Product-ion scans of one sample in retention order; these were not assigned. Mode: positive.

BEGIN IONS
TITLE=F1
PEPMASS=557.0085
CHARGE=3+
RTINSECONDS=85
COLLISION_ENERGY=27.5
119.2716 40
128.9553 48
133.0859 78
135.9829 49
228.5301 56
253.7444 63
268.8339 80
270.8477 61
282.3734 56
319.1326 67
456.0382 74
520.6954 100
958.7660 94
1089.3558 86
END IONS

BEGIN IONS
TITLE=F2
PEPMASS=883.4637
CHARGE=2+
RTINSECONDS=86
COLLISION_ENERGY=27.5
191.9979 5
883.4716 95
1727.9814 100
1728.9790 27
END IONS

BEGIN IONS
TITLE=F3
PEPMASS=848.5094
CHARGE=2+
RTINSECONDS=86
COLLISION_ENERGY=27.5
117.0914 3
131.0710 6
133.0863 84
137.0601 6
155.0706 5
175.0973 9
177.1124 30
184.1016 5
184.2002 2
184.2134 5
195.1228 4
199.0974 4
221.1389 5
232.7203 2
239.1492 4
283.1770 7
287.1501 4
327.2033 7
331.1771 3
346.0748 2
371.2298 2
415.2539 2
551.3116 4
1008.5831 3
1655.9218 18
1656.9093 92
1657.9054 100
1658.8732 17
END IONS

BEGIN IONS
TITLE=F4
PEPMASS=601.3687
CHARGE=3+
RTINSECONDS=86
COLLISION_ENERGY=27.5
129.3333 14
133.0866 100
136.3095 14
154.1646 15
158.3398 17
177.1125 34
196.5452 17
264.0116 21
299.1408 21
351.6415 18
396.9923 50
428.2759 23
783.5580 23
1104.6918 22
END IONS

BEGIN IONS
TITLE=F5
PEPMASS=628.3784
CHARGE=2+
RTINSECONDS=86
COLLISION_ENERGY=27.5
87.0446 17
87.2589 2
89.0600 100
91.9527 12
95.0496 8
99.0443 5
102.4427 3
111.0447 5
113.0603 6
127.5279 2
130.0862 3
131.0707 8
131.9526 3
133.0863 69
137.0603 5
155.0710 8
177.1126 21
180.5092 3
195.1239 7
199.0975 6
239.1487 3
243.1235 4
283.1780 5
287.1499 8
770.2299 3
965.5052 3
1216.6259 8
1217.6119 7
END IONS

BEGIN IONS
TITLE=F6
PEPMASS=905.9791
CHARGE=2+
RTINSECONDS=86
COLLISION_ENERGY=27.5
133.0857 3
196.8900 2
196.9865 2
197.0030 3
905.9871 100
1772.0078 53
1773.0096 87
1774.0057 13
END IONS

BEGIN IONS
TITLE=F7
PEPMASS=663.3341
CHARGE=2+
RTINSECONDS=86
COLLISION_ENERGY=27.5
91.9532 5
95.0496 5
111.0446 4
113.0601 3
131.0711 2
133.0862 33
143.0809 5
155.0710 4
177.1124 9
239.1490 3
495.2602 3
551.3325 2
663.3401 24
1287.7168 100
1288.0153 3
1288.7211 25
END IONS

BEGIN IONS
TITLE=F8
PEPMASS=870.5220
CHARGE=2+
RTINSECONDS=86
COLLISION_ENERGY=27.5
131.0704 8
133.0863 76
137.0601 5
151.0964 3
155.0704 4
175.0969 5
177.1125 27
185.8759 3
188.9936 4
189.1033 3
221.1391 3
243.1237 4
283.1762 6
287.1495 3
327.2019 4
344.7757 3
351.4531 3
371.2295 3
375.2037 4
460.9083 3
475.5050 3
500.8586 3
545.3051 4
888.1201 4
1699.9194 10
1700.9298 79
1701.9335 100
1702.9210 18
END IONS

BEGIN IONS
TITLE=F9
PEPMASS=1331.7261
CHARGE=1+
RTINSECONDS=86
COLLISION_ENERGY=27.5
91.9482 2
91.9542 3
132.9758 1
147.9730 6
172.1185 2
494.5518 2
1331.7429 100
END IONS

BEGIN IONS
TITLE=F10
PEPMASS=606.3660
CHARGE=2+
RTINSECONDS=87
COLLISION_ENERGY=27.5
84.6011 7
87.0447 28
89.0599 100
91.9516 21
103.0742 8
105.9251 7
111.0449 11
117.0796 9
131.0713 16
133.0862 68
177.1131 15
182.0558 8
223.9065 8
264.7490 7
328.0813 7
369.4523 8
602.9691 8
768.8260 9
1017.8575 9
END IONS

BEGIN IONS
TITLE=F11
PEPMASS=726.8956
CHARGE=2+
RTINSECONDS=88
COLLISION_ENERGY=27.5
106.0757 8
111.0444 9
130.0657 10
133.0863 100
137.0600 11
154.0333 9
177.1132 17
277.1045 10
319.1509 8
321.1328 11
337.0630 8
353.0359 22
365.1588 15
409.1864 14
453.2102 17
497.2368 20
541.2620 23
585.2890 14
753.7750 9
845.4124 13
889.4421 9
933.4603 10
1090.2830 9
1127.5707 17
1171.5950 23
1215.6362 39
1259.6713 34
1303.6742 30
END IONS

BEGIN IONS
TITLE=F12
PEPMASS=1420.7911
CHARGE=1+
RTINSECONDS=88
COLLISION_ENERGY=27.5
99.8763 5
157.8675 6
337.8326 7
375.4062 7
1329.7854 8
1420.7979 100
END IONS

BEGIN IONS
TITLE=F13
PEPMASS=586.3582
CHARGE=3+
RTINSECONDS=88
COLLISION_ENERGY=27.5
133.0859 100
135.9413 37
177.1124 45
177.4995 30
194.1388 31
204.6375 43
247.8640 33
300.1460 50
322.2575 41
327.9166 40
343.3761 41
537.0842 46
761.9597 51
1178.2101 63
1214.2806 54
END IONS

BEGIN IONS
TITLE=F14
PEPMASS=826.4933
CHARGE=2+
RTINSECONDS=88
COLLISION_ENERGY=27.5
131.0706 10
133.0863 100
137.0603 6
155.0710 10
175.0979 6
177.1131 27
195.1235 4
199.0974 5
221.1392 5
239.1506 9
243.1239 5
258.5571 3
283.1758 8
287.1501 4
320.6509 3
327.2047 5
331.1760 4
347.8676 3
375.8323 3
415.2560 4
419.2328 3
463.2554 4
740.2973 4
1219.5797 4
1611.8794 11
1612.8800 39
1613.8723 47
1614.8970 9
END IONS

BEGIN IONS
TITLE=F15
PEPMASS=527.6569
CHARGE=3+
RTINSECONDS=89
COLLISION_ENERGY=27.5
139.9222 30
159.9550 35
176.1015 39
216.2313 38
222.2487 38
249.6275 42
291.0629 100
382.7222 45
406.2634 56
646.6821 49
1282.9437 65
1509.0898 52
END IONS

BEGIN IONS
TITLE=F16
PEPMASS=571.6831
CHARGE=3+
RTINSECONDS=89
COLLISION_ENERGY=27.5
138.7319 39
149.4568 38
170.6798 46
179.3176 53
183.0663 41
216.7196 48
547.3091 76
1031.4823 100
END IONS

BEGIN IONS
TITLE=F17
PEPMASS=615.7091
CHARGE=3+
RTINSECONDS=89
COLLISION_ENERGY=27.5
131.2592 16
133.0858 100
156.1061 21
177.1133 40
234.2834 23
267.6868 25
575.1193 34
END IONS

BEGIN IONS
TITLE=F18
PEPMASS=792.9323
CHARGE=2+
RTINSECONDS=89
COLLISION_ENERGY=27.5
109.3406 9
120.0498 9
132.8976 9
133.0864 100
158.8540 10
177.1129 17
208.8652 12
222.9014 14
318.8224 14
321.1322 24
364.2616 14
365.1599 18
409.1848 37
453.2125 24
475.0406 16
497.2390 26
533.4845 16
541.2651 38
585.2946 30
613.7829 16
629.3216 27
889.4626 22
1259.6547 32
1303.6875 53
1347.7123 49
1378.3903 20
1391.7397 49
1435.7643 41
END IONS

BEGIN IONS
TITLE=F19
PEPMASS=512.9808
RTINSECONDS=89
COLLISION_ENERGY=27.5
57.0149 22
57.0180 100
57.0595 12
91.9483 26
91.9541 31
104.1076 54
116.9961 13
162.8352 14
184.0742 83
185.0775 13
235.0897 88
258.7177 15
340.9096 14
477.1906 81
END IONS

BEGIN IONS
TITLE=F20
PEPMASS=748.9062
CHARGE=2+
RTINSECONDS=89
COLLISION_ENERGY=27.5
111.0445 14
133.0865 100
177.1130 28
196.9385 11
235.0921 19
277.1108 11
321.1321 15
322.0679 11
365.1592 23
409.1833 12
442.7484 12
453.2114 19
497.2369 28
541.2640 24
585.2889 23
731.2950 17
774.5264 11
801.3984 15
845.4255 14
889.4430 17
1065.5195 15
1127.5736 23
1171.6096 18
1215.6211 38
1259.6429 33
1303.6627 29
1304.6910 12
1347.7029 29
END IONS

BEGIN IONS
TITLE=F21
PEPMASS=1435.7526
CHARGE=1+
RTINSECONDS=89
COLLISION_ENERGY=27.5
118.0037 4
300.0283 5
331.8965 5
347.1748 5
348.0776 4
376.2321 5
433.1581 5
1435.7719 100
END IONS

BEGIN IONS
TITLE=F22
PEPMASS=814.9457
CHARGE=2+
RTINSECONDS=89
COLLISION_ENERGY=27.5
133.0864 100
151.6096 11
177.1129 26
226.0245 14
241.8647 15
266.7174 15
275.7291 16
326.2408 16
453.2130 24
497.2415 40
541.2689 32
585.2883 35
778.9546 24
1254.5443 23
1347.7172 48
1391.7466 36
1435.7888 46
1479.8025 27
END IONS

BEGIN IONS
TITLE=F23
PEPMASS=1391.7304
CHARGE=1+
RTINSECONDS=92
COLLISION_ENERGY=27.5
170.8042 19
276.9399 16
332.8333 15
803.9249 19
1082.7390 20
1227.3004 19
1365.1943 22
1379.5428 22
1391.7433 100
END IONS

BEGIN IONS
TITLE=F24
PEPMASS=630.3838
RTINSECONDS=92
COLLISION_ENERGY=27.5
77.0146 17
89.0600 100
91.9509 82
124.8591 19
133.0867 59
137.8606 18
170.0589 18
186.1495 18
217.0107 19
301.1707 24
END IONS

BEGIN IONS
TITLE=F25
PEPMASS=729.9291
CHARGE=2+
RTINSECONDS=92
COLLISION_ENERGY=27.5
107.5067 4
111.0445 8
113.0604 7
116.3060 5
129.9587 5
131.0706 7
133.0863 100
137.0599 6
155.0711 9
177.1127 26
304.7911 5
327.2015 7
419.5310 5
742.8765 5
932.9401 5
1235.1295 6
1349.0690 6
1419.7783 10
1420.7750 18
END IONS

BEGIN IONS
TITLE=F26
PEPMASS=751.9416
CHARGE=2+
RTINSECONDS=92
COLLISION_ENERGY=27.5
133.0863 100
137.0602 13
177.1123 16
209.1186 15
224.3219 7
269.8228 8
330.5194 7
343.9620 8
395.1320 7
460.0762 8
471.2425 7
486.3683 7
567.9959 7
729.5544 7
758.2875 8
824.0601 10
867.4386 10
1463.8137 12
1464.8066 14
END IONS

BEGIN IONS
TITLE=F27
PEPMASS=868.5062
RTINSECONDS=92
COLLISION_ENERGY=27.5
87.0446 38
89.0601 96
91.9527 89
133.0863 100
209.1183 45
338.6730 39
359.2613 29
419.9547 32
634.7720 33
END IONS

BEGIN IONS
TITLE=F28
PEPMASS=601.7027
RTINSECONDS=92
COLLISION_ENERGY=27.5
73.0071 19
75.0755 20
91.9512 100
102.0658 24
105.8531 25
141.1857 24
145.1833 27
278.7653 28
295.1693 29
548.9054 34
557.1595 26
END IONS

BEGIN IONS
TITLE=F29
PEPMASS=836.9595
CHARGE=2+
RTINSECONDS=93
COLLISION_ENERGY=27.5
120.9217 27
132.7319 29
133.0861 100
159.7836 34
171.7846 32
173.0538 37
177.1114 59
178.5581 35
189.5321 37
193.7506 38
302.4757 43
355.5631 40
412.6470 52
432.0723 48
460.3543 42
471.1933 53
820.3245 57
1052.2770 61
1172.6697 55
1325.8527 63
END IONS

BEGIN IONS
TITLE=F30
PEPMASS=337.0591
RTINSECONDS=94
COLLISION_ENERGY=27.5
51.9731 1
53.0580 1
62.9823 1
91.9487 2
132.0038 4
138.0532 5
146.0182 1
175.0461 3
178.0092 4
203.0772 8
204.0249 24
208.9396 1
217.0582 2
221.0887 5
233.0518 4
247.0678 6
254.1832 1
279.0579 13
337.0630 100
END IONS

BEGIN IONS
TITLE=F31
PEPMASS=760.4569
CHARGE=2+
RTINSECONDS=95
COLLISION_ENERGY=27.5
113.0599 8
131.0705 12
133.0864 100
134.0897 6
137.0600 7
140.5938 5
149.8157 5
155.0706 6
156.6480 5
175.0967 6
177.1127 24
191.7174 6
230.5183 6
239.1500 10
283.1774 7
427.5866 5
655.4865 7
837.4833 8
1392.4778 6
END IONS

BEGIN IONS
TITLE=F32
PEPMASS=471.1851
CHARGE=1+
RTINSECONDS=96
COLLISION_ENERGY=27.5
70.0655 3
120.0812 4
146.0603 7
161.0714 5
219.1750 10
235.0906 100
237.1062 4
253.1014 2
END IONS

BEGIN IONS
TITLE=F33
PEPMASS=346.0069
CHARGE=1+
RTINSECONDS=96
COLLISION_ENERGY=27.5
91.9526 72
175.9372 36
216.7894 37
233.0450 59
301.9979 36
302.0315 100
334.1555 46
END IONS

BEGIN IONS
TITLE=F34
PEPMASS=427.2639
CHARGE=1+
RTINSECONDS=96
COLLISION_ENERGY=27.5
427.2682 100
END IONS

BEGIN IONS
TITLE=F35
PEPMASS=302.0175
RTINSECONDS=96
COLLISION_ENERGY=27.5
70.0654 4
91.9531 4
112.0999 18
156.0770 2
158.0610 9
212.0261 2
217.0276 4
227.1186 100
258.0305 2
261.1461 4
270.1244 84
270.1541 3
302.0200 3
END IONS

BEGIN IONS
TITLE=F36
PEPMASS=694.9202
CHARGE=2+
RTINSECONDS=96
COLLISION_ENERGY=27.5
103.9447 10
105.0493 12
111.0453 16
111.8310 11
131.0710 16
133.0862 100
177.1128 19
209.5925 12
239.1496 14
320.9070 12
337.0639 16
340.6218 13
359.0447 41
846.9427 14
END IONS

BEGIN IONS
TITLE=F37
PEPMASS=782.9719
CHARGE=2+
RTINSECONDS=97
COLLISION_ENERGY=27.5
113.0597 8
133.0862 100
177.1120 41
201.0728 10
232.0033 12
433.7237 13
END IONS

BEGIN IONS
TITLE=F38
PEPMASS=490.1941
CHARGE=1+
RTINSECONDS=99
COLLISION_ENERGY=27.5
55.0551 26
91.9503 100
233.0399 32
261.2294 31
307.0794 36
386.8590 36
406.6641 35
END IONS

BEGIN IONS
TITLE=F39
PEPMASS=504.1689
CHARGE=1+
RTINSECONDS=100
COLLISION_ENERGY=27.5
91.9516 3
125.0159 7
146.0605 68
175.0871 6
179.0628 7
203.1186 9
207.0587 4
219.1145 2
238.1006 6
267.0806 100
297.1160 3
298.1241 4
504.1728 11
END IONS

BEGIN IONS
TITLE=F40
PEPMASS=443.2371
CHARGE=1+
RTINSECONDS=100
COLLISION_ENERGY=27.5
77.9092 15
91.9510 41
184.0737 28
187.2416 16
203.1184 21
237.1046 18
238.1711 17
303.6701 18
360.4275 17
405.2206 23
443.2411 100
END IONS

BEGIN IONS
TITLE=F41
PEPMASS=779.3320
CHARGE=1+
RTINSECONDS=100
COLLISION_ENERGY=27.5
89.0600 46
91.9502 48
127.0920 15
452.0094 15
460.5240 18
558.9209 19
574.3804 19
779.3375 100
END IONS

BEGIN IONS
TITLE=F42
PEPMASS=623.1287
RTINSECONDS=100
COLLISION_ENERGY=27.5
91.9520 37
133.0868 18
136.8375 14
183.9125 15
210.8485 17
213.8530 19
287.0561 29
305.0663 20
328.0634 16
331.0458 93
363.3131 18
481.0494 17
527.9920 17
623.1261 100
END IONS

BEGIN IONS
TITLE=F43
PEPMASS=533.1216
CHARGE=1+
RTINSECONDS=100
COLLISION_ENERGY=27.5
91.9484 12
91.9544 12
92.0899 5
144.8101 6
187.9504 7
245.7341 7
316.7132 7
497.0283 7
533.1268 100
END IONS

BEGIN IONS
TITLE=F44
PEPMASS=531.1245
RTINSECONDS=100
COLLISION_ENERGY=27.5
91.9500 12
129.8356 8
155.9790 8
531.1298 100
END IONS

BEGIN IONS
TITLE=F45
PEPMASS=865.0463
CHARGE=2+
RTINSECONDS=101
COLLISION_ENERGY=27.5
133.0860 100
153.2946 29
192.0065 30
END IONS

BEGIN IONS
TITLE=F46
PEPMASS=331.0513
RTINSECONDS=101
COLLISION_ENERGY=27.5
57.9531 11
67.0165 9
91.9519 28
199.0765 18
225.0549 59
233.0944 14
243.0655 72
261.0763 18
266.0820 13
269.0457 31
287.0567 100
305.0663 43
331.0475 37
END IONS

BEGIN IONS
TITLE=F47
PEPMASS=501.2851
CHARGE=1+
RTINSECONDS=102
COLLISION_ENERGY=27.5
91.9485 12
91.9536 16
99.8930 7
122.0719 10
123.0796 7
139.0988 12
167.0937 13
219.1749 69
265.1121 16
283.1233 50
501.2916 100
END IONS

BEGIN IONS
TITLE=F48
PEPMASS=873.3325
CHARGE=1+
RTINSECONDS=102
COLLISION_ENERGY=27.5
63.9726 35
87.0442 49
89.0599 100
91.9520 89
103.9154 44
133.0867 71
421.7477 45
549.1628 49
END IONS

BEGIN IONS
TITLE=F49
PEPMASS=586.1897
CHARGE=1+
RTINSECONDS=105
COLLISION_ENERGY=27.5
53.0054 29
57.0341 98
69.9480 28
71.0495 35
91.9512 95
95.0076 42
104.1070 50
109.0234 36
184.0744 100
186.0639 34
288.7029 32
290.7144 30
335.7851 32
444.8501 32
488.8917 34
530.3602 46
543.6900 36
END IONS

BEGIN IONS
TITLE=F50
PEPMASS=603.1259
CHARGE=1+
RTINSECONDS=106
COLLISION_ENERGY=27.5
91.9519 100
120.0961 30
124.9806 28
269.1006 35
371.2106 33
603.1337 62
END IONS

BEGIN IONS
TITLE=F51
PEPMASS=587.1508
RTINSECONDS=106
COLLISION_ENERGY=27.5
91.9529 13
104.1076 7
236.2209 7
254.1510 9
530.6630 8
551.1849 12
587.1544 100
END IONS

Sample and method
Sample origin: Mus musculus
Mass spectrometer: Thermo Q Exactive Orbitrap
Medium: linoleic acid-enriched diet
Treatment: dimethyl fumarate
Material: blood plasma
Run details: diet: LA; sample source: Plasma; chromatography: Reversed phase; Thermo Acclaim C30 (150 x 2.1mm,3um)
Data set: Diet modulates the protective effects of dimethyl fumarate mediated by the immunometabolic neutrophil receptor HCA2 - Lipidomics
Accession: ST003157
